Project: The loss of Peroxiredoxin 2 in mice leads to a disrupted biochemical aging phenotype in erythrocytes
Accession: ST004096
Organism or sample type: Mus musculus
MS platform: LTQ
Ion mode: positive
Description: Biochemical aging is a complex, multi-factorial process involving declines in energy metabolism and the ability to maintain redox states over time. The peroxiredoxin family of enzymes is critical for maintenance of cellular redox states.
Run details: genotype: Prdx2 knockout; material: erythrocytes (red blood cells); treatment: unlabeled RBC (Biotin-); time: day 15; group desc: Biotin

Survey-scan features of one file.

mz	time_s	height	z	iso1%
153.2	315	1.0e4	-	-
804.8	316	8.1e4	-	-
807.4	316	7.8e4	1	70
839.0	316	7.7e4	1	64
438.3	316	7.0e4	-	-
390.4	316	6.0e4	-	-
217.2	316	5.0e4	-	-
482.1	316	5.0e4	-	-
447.3	316	4.8e4	1	46
737.4	316	3.8e4	-	-
104.2	316	3.8e4	-	-
675.4	316	3.5e4	-	-
572.3	316	3.5e4	-	-
495.3	316	2.7e4	-	-
767.4	316	2.5e4	-	-
191.2	316	2.0e4	-	-
568.3	316	1.9e4	-	-
609.6	316	1.8e4	-	-
621.6	316	1.7e4	-	-
563.8	316	1.6e4	-	-
703.8	316	1.2e4	-	-
566.3	316	1.2e4	-	-
794.7	316	1.1e4	-	-
410.2	316	8.2e4	-	-
272.1	316	6.6e4	-	-
803.5	316	4.9e4	-	-
481.4	316	4.5e4	-	-
822.5	316	4.4e4	-	-
818.8	316	4.0e4	-	-
556.4	316	3.2e4	-	-
843.0	316	2.7e4	-	-
603.4	316	2.7e4	-	-
430.4	316	2.6e4	-	-
724.4	316	2.5e4	-	-
820.2	316	2.5e4	-	-
496.0	316	2.1e4	-	-
701.2	316	2.0e4	-	-
872.3	316	2.0e4	-	-
644.5	316	1.9e4	-	-
517.1	316	1.6e4	-	-
878.6	316	1.5e4	-	-
707.8	316	1.4e4	-	-
524.1	316	1.3e4	-	-
344.2	316	6.9e4	-	-
446.4	316	6.2e4	-	-
314.1	316	6.2e4	-	-
613.3	316	5.8e4	1	29
373.2	316	5.7e4	-	-
788.4	316	5.1e4	-	-
789.4	316	4.5e4	-	-
720.9	316	3.1e4	-	-
550.4	316	2.3e4	-	-
902.3	316	2.2e4	-	-
779.5	316	2.0e4	-	-
132.3	316	2.0e4	-	-
505.4	316	1.5e4	-	-
747.2	317	7.8e4	-	-
855.5	317	6.3e4	-	-
334.2	317	5.5e4	-	-
746.5	317	3.8e4	-	-
646.6	317	3.0e4	-	-
767.9	317	2.4e4	-	-
238.3	317	1.9e4	-	-
640.3	317	1.7e4	-	-
867.1	317	8.7e4	1	45
295.3	317	8.1e4	-	-
412.1	317	7.9e4	-	-
227.2	317	5.7e4	-	-
747.7	317	4.5e4	-	-
758.0	317	3.2e4	-	-
783.0	317	3.0e4	-	-
604.3	317	2.4e4	-	-
592.3	317	2.3e4	-	-
578.8	317	2.2e4	-	-
611.4	317	2.2e4	-	-
607.2	317	2.1e4	-	-
541.6	317	1.7e4	-	-
879.7	317	1.5e4	-	-
716.3	318	4.1e4	-	-
753.8	318	3.2e4	-	-
878.2	318	3.1e4	-	-
597.3	318	2.3e4	-	-
596.3	318	2.3e4	-	-
790.5	318	2.2e4	-	-
829.1	318	8.4e4	-	-
713.3	318	8.4e4	-	-
722.8	318	6.0e4	-	-
717.3	318	6.0e4	-	-
851.6	318	5.6e4	-	-
719.9	318	5.5e4	-	-
712.4	318	4.6e4	-	-
688.2	318	3.6e4	-	-
294.2	318	3.3e4	-	-
752.1	318	2.9e4	-	-
802.4	318	2.8e4	-	-
526.2	318	2.6e4	-	-
573.4	318	2.5e4	-	-
584.1	318	1.5e4	-	-
477.2	318	8.1e4	-	-
728.6	318	7.9e4	-	-
838.6	318	5.9e4	-	-
407.4	318	5.9e4	-	-
723.5	318	5.7e4	-	-
839.5	318	5.4e4	-	-
722.3	318	5.3e4	-	-
831.2	318	5.1e4	-	-
798.5	318	4.8e4	-	-
369.3	318	4.7e4	-	-
732.7	318	4.4e4	-	-
832.3	318	4.4e4	-	-
208.2	318	3.9e4	-	-
793.4	318	3.3e4	-	-
758.9	318	2.8e4	-	-
666.5	318	2.4e4	-	-
494.4	318	2.4e4	-	-
829.5	319	8.3e4	-	-
728.9	319	7.2e4	1	66
828.4	319	6.1e4	-	-
256.4	319	5.6e4	-	-
574.2	319	5.5e4	1	56
415.3	319	4.9e4	-	-
799.7	319	4.0e4	-	-
749.0	319	3.2e4	-	-
532.3	319	2.9e4	-	-
796.9	319	2.8e4	-	-
874.7	319	2.8e4	-	-
687.1	319	2.5e4	-	-
340.1	319	2.4e4	-	-
879.0	319	1.8e4	-	-
741.9	319	1.7e4	-	-
291.3	319	6.4e4	-	-
482.2	319	6.4e4	-	-
630.4	319	3.7e4	-	-
696.4	319	3.0e4	-	-
460.0	319	2.9e4	-	-
874.3	319	2.9e4	-	-
519.2	319	2.6e4	-	-
179.2	319	2.4e4	-	-
552.4	319	2.1e4	-	-
727.3	320	6.8e4	-	-
702.4	320	3.4e4	-	-
881.2	320	2.9e4	-	-
170.2	320	2.3e4	-	-
848.3	320	1.9e4	-	-
819.2	320	1.8e4	-	-
378.2	320	7.3e4	-	-
412.7	320	4.5e4	-	-
703.3	320	3.8e4	-	-
285.3	320	3.3e4	-	-
296.3	320	2.9e4	-	-
780.3	320	2.9e4	-	-
388.3	320	2.8e4	-	-
671.1	320	2.6e4	-	-
342.1	320	2.6e4	-	-
548.3	320	2.6e4	-	-
633.4	320	2.1e4	-	-
881.7	320	1.8e4	-	-
773.2	320	1.7e4	-	-
336.8	320	6.9e4	-	-
455.1	320	4.7e4	-	-
303.2	320	4.7e4	-	-
286.2	320	4.5e4	-	-
511.4	320	4.1e4	-	-
821.5	320	3.7e4	-	-
523.8	320	3.1e4	-	-
710.8	320	3.0e4	-	-
662.4	320	2.4e4	-	-
544.2	320	2.3e4	-	-
492.2	320	2.2e4	-	-
636.6	320	2.0e4	-	-
221.2	320	1.8e4	-	-
554.2	320	1.4e4	-	-
758.6	321	5.9e4	1	71
787.4	321	5.7e4	-	-
432.4	321	5.5e4	-	-
830.5	321	4.3e4	-	-
792.3	321	4.0e4	-	-
510.2	321	3.4e4	-	-
763.3	321	3.2e4	-	-
350.3	321	2.9e4	-	-
663.3	321	2.1e4	-	-
619.2	321	2.0e4	-	-
226.3	321	1.9e4	-	-
616.2	321	1.6e4	-	-
564.3	321	1.4e4	-	-
413.2	321	7.7e4	-	-
586.3	321	4.3e4	-	-
293.2	321	3.8e4	-	-
287.2	321	3.6e4	-	-
496.2	321	3.1e4	-	-
178.2	321	2.6e4	-	-
788.7	321	2.5e4	-	-
249.2	321	2.4e4	-	-
650.4	321	2.3e4	-	-
383.3	322	8.3e4	-	-
437.9	322	6.4e4	-	-
387.3	322	6.1e4	-	-
403.2	322	6.1e4	-	-
645.8	322	4.9e4	-	-
289.2	322	4.8e4	-	-
794.2	322	4.0e4	-	-
349.3	322	3.7e4	-	-
374.2	322	3.5e4	-	-
679.5	322	2.8e4	-	-
648.3	322	2.4e4	-	-
340.2	322	2.4e4	-	-
651.4	322	2.3e4	-	-
667.0	322	2.3e4	-	-
499.3	322	2.2e4	-	-
250.3	322	1.6e4	-	-
300.2	322	7.8e4	-	-
379.4	322	7.0e4	-	-
343.3	322	5.6e4	-	-
371.3	322	4.2e4	-	-
462.3	322	3.4e4	-	-
254.2	322	2.8e4	-	-
682.3	322	2.7e4	-	-
216.2	322	2.3e4	-	-
581.1	322	1.8e4	-	-
823.2	322	1.7e4	-	-
288.1	322	8.8e4	-	-
785.5	322	8.2e4	-	-
271.1	322	7.0e4	-	-
476.2	322	6.4e4	-	-
500.1	322	5.6e4	-	-
241.2	322	4.3e4	-	-
124.1	322	4.1e4	-	-
259.2	322	4.1e4	-	-
668.6	322	3.9e4	-	-
808.8	322	3.7e4	-	-
718.2	322	3.1e4	-	-
388.2	322	3.0e4	-	-
665.8	322	2.6e4	-	-
888.3	322	1.4e4	-	-
309.3	323	7.2e4	-	-
768.4	323	7.1e4	1	57
458.2	323	6.4e4	-	-
800.7	323	4.3e4	-	-
524.7	323	3.9e4	-	-
620.4	323	3.5e4	-	-
708.5	323	3.4e4	-	-
182.2	323	3.3e4	-	-
717.1	323	2.7e4	-	-
577.4	323	2.3e4	-	-
776.8	323	1.9e4	-	-
879.7	323	1.7e4	-	-
595.4	323	1.6e4	-	-
437.4	323	4.6e4	-	-
443.5	323	4.2e4	-	-
370.2	323	3.3e4	-	-
830.1	323	3.3e4	-	-
576.3	323	3.2e4	-	-
465.0	323	2.8e4	-	-
781.6	323	2.7e4	-	-
779.5	323	2.6e4	-	-
617.5	323	2.1e4	-	-
538.5	323	1.9e4	-	-
825.0	324	8.9e4	1	34
802.0	324	7.1e4	1	58
824.1	324	6.5e4	-	-
436.3	324	5.1e4	-	-
453.3	324	4.7e4	-	-
717.5	324	4.5e4	-	-
348.2	324	4.5e4	-	-
821.9	324	4.3e4	-	-
393.2	324	4.3e4	-	-
820.6	324	4.1e4	-	-
491.3	324	3.6e4	-	-
818.8	324	3.0e4	1	78
832.4	324	3.0e4	-	-
846.5	324	2.9e4	-	-
732.6	324	2.6e4	-	-
734.6	324	2.5e4	-	-
153.2	324	2.0e4	-	-
509.4	324	2.0e4	-	-
726.4	324	1.9e4	-	-
910.7	324	1.4e4	-	-
392.2	324	5.2e4	-	-
264.2	324	4.7e4	-	-
489.3	324	4.1e4	-	-
664.4	324	2.2e4	-	-
629.5	324	1.8e4	-	-
796.4	324	1.8e4	-	-
731.7	324	1.7e4	-	-
654.1	324	1.6e4	-	-
335.2	324	6.2e4	-	-
750.4	324	4.4e4	-	-
797.6	324	4.3e4	-	-
268.2	324	3.6e4	-	-
775.4	324	2.9e4	-	-
670.4	324	2.8e4	-	-
236.2	324	2.8e4	-	-
218.1	324	2.7e4	-	-
240.2	324	2.5e4	-	-
744.0	324	2.4e4	-	-
704.4	324	2.1e4	-	-
725.8	324	1.9e4	-	-
618.3	324	1.6e4	-	-
131.2	324	1.3e4	-	-
409.3	325	5.8e4	-	-
488.3	325	5.1e4	-	-
747.1	325	4.7e4	-	-
493.4	325	4.7e4	-	-
332.1	325	3.6e4	-	-
533.4	325	3.3e4	-	-
490.3	325	3.1e4	-	-
494.3	325	3.0e4	-	-
501.5	325	2.8e4	-	-
666.6	325	2.5e4	-	-
686.5	325	2.2e4	-	-
557.4	325	2.1e4	-	-
534.3	325	6.5e4	-	-
299.2	325	5.3e4	-	-
452.2	325	4.1e4	-	-
807.6	325	3.3e4	-	-
872.4	325	3.3e4	-	-
212.1	325	2.7e4	-	-
753.3	325	2.7e4	1	77
656.3	325	2.0e4	-	-
568.3	326	8.3e4	-	-
537.4	326	4.1e4	-	-
302.1	326	7.7e4	-	-
263.2	326	7.4e4	-	-
316.2	326	6.7e4	-	-
600.2	326	3.5e4	-	-
570.3	326	3.0e4	-	-
831.2	326	2.9e4	-	-
508.3	326	2.6e4	-	-
559.3	326	2.4e4	-	-
672.8	326	2.4e4	-	-
644.3	326	1.8e4	-	-
623.2	326	1.8e4	-	-
469.6	326	7.7e4	-	-
460.3	326	7.1e4	-	-
438.3	326	5.4e4	-	-
451.2	326	3.8e4	-	-
485.5	326	3.8e4	-	-
558.2	326	3.3e4	-	-
564.3	326	2.7e4	-	-
899.7	326	2.5e4	-	-
232.1	326	2.4e4	-	-
600.7	326	2.4e4	-	-
889.6	326	1.5e4	-	-
721.2	326	1.5e4	-	-
148.1	326	1.1e4	-	-
456.2	327	8.4e4	-	-
365.2	327	7.0e4	-	-
461.3	327	4.6e4	-	-
283.2	327	4.2e4	-	-
393.4	327	4.0e4	-	-
539.4	327	3.0e4	-	-
799.9	327	2.9e4	-	-
631.9	327	2.8e4	-	-
876.6	327	2.3e4	-	-
572.3	327	2.2e4	-	-
446.1	327	1.8e4	-	-
693.6	327	1.6e4	-	-
771.6	327	5.7e4	1	71
103.2	327	4.8e4	-	-
303.2	327	4.2e4	-	-
228.3	327	3.9e4	-	-
540.3	327	3.7e4	-	-
859.7	327	3.4e4	-	-
536.1	327	2.6e4	-	-
160.2	327	2.4e4	-	-
219.2	327	2.1e4	-	-
683.5	327	7.1e4	1	38
486.2	327	7.0e4	-	-
379.3	327	6.7e4	-	-
741.4	327	5.9e4	-	-
727.4	327	5.3e4	1	59
637.4	327	5.0e4	-	-
317.3	327	4.6e4	-	-
761.5	327	4.5e4	-	-
655.1	327	4.3e4	-	-
855.5	327	3.4e4	-	-
795.7	327	2.8e4	-	-
699.5	327	2.4e4	-	-
639.4	328	8.3e4	1	52
424.2	328	7.4e4	-	-
511.6	328	5.7e4	-	-
255.2	328	5.1e4	-	-
315.3	328	4.7e4	-	-
500.2	328	4.5e4	-	-
725.5	328	4.1e4	-	-
746.6	328	3.8e4	-	-
224.1	328	3.3e4	-	-
770.5	328	2.7e4	-	-
842.8	328	2.4e4	-	-
780.1	328	2.3e4	-	-
515.4	328	2.3e4	-	-
872.8	328	2.1e4	-	-
435.7	328	7.5e4	-	-
550.2	328	6.8e4	-	-
269.3	328	4.6e4	-	-
499.4	328	4.3e4	-	-
802.4	328	3.9e4	-	-
777.9	328	3.8e4	-	-
510.3	328	3.4e4	-	-
763.4	328	3.3e4	-	-
